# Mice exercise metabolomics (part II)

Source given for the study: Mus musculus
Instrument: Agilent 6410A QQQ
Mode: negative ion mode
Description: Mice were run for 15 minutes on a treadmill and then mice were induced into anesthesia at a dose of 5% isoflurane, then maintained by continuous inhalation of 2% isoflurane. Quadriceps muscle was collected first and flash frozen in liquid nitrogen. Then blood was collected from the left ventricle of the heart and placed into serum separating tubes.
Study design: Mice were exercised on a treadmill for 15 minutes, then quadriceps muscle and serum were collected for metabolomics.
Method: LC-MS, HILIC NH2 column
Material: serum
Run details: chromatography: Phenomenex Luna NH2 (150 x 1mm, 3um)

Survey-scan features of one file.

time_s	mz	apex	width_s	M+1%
724	230.988	7.2e2	9	-
724	330.969	6.6e2	4	-
725	162.840	2.3e3	62	-
725	256.238	1.1e3	22	-
725	341.032	8.0e2	35	-
726	195.035	1.0e3	13	-
727	982.999	1.5e3	167	-
728	234.924	1.8e3	31	-
728	174.955	1.3e3	19	-
728	329.092	9.5e2	38	-
728	347.092	8.2e2	62	-
729	489.275	7.4e2	10	-
731	209.935	1.7e3	106	-
731	250.040	8.8e2	5	-
731	121.029	7.6e2	16	-
731	314.904	7.6e2	15	-
732	276.053	9.9e2	7	-
732	132.870	8.8e2	13	-
732	201.803	7.8e2	15	-
733	199.170	9.4e2	46	-
734	241.217	7.0e2	20	-
735	159.845	9.6e2	40	-
735	470.255	9.4e2	25	-
735	268.902	7.7e2	57	-
735	250.044	7.5e2	9	-
736	326.030	7.0e2	10	-
736	209.067	6.7e2	6	-
737	330.921	1.2e3	26	-
737	164.838	9.0e2	15	-
737	211.932	8.5e2	36	-
737	130.992	8.4e2	17	-
738	327.019	1.1e3	42	-
738	235.183	7.3e2	29	-
738	230.985	6.7e2	11	-
739	173.957	1.0e3	13	-
739	271.159	9.7e2	25	-
740	174.956	1.1e3	12	-
740	880.022	1.1e3	71	-
741	345.090	1.8e3	102	-
741	250.979	1.3e3	15	-
